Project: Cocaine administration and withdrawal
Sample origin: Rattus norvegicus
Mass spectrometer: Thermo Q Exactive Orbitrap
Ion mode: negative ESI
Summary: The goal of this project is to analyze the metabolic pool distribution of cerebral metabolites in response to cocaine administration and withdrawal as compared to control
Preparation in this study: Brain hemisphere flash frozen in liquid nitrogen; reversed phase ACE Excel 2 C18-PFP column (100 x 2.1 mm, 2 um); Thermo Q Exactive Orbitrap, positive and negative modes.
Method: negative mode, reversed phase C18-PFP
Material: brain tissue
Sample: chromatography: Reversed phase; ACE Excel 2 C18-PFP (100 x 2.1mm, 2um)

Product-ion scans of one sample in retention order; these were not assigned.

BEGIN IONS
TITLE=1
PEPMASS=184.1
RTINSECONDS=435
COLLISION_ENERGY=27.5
165.0 100
88.9 96
139.0 75
109.2 42
141.0 41
68.9 24
166.1 23
155.2 21
167.1 16
135.9 13
END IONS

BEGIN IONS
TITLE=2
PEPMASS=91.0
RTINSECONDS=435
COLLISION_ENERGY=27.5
90.9 100
70.9 8
59.0 6
89.0 5
END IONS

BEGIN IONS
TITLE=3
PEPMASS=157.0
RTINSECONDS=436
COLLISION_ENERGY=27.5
157.1 100
113.0 5
138.9 5
127.2 1
130.1 1
128.1 1
111.1 1
101.0 1
97.0 1
END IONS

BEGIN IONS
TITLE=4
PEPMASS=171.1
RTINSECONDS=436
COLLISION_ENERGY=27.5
171.0 100
127.2 30
153.1 21
126.6 18
124.9 8
143.1 6
151.8 5
99.1 4
153.9 3
85.2 2
END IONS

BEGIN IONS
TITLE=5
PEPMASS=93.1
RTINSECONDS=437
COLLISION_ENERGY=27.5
92.8 100
91.1 1
71.9 1
END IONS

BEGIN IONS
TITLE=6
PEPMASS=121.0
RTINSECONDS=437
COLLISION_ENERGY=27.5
120.9 100
76.9 4
101.0 1
END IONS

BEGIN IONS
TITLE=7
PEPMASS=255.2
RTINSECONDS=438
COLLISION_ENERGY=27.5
237.0 100
255.2 56
245.7 36
247.0 30
211.3 19
238.0 13
167.1 8
157.0 4
129.0 4
214.2 3
END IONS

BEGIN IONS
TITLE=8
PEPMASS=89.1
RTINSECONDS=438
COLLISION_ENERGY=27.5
88.9 100
88.1 13
END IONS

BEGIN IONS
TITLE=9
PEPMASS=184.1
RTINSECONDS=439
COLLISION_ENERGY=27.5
165.0 100
139.1 87
89.0 79
167.1 34
139.9 34
165.9 33
109.0 28
140.9 27
101.1 22
153.1 22
END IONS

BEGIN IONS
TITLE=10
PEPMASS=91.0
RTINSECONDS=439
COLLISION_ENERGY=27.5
90.9 100
58.9 8
70.9 5
89.0 3
END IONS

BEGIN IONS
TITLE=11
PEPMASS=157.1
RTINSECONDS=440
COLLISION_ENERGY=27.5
157.0 100
113.0 7
139.1 6
138.1 4
71.0 2
99.1 1
110.9 1
114.9 1
140.0 1
END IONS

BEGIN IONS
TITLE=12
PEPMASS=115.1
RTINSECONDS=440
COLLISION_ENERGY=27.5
114.9 100
70.9 2
96.9 1
END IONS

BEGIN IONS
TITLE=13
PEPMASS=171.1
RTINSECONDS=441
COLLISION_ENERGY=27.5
171.1 100
127.0 38
152.9 16
141.1 6
126.0 6
152.0 6
128.0 5
129.0 3
124.5 3
70.9 3
END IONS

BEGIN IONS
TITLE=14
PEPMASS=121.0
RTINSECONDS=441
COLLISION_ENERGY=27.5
121.0 100
77.0 6
END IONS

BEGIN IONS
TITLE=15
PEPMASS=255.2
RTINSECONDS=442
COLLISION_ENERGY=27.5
237.0 100
255.1 47
246.0 28
238.3 21
245.0 13
235.9 12
212.0 10
211.0 9
227.0 7
151.0 7
END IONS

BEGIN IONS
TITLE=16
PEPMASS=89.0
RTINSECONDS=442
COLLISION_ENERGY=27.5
88.9 100
71.0 1
END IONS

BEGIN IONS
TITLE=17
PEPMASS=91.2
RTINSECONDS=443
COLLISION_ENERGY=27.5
91.0 100
71.0 11
59.1 7
88.9 4
END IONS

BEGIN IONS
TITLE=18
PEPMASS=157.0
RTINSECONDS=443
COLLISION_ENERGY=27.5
157.1 100
113.0 8
112.4 6
139.1 5
138.3 2
111.1 2
114.1 2
108.8 1
85.3 1
117.9 1
END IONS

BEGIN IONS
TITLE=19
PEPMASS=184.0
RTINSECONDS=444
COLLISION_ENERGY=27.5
139.0 100
164.9 95
89.0 37
138.3 28
101.0 24
109.0 22
166.0 14
139.9 11
141.0 10
97.1 9
END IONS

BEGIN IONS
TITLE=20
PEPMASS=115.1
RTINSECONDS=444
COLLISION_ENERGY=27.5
114.9 100
71.0 3
96.9 1
70.1 1
END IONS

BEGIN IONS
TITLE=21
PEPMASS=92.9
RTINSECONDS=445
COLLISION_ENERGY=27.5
92.9 100
91.9 2
END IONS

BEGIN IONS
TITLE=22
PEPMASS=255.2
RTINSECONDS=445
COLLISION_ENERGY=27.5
236.9 100
235.9 45
255.2 41
246.8 33
246.0 30
237.9 25
245.0 17
211.0 15
243.0 14
212.1 10
END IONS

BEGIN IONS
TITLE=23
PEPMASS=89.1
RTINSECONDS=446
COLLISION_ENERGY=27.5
88.9 100
88.2 12
END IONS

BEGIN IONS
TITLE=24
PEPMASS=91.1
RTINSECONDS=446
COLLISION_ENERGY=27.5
90.8 100
59.0 5
71.0 5
88.9 3
END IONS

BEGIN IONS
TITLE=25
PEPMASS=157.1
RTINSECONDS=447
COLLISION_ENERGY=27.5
157.0 100
139.0 9
112.9 8
100.9 1
85.1 1
98.0 1
113.9 1
115.1 1
118.0 1
71.0 1
END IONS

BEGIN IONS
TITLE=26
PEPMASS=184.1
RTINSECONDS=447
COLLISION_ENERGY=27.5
165.0 100
139.1 87
165.9 34
89.0 30
154.9 25
140.1 19
141.1 18
109.1 16
68.9 12
121.1 11
END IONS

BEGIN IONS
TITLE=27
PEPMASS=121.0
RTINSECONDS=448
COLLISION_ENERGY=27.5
120.9 100
77.1 3
92.9 1
END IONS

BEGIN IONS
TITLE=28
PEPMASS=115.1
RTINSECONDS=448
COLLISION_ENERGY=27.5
115.0 100
71.1 1
97.0 1
END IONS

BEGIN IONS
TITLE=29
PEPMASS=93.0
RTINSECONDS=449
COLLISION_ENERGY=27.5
93.0 100
END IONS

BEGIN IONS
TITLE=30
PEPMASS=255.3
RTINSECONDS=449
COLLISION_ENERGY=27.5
236.9 100
238.0 18
255.0 18
235.8 15
245.6 12
246.6 10
161.9 7
121.2 4
210.1 4
195.2 3
END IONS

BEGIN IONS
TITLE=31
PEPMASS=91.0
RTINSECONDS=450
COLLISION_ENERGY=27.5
90.9 100
71.0 9
59.0 4
89.0 2
END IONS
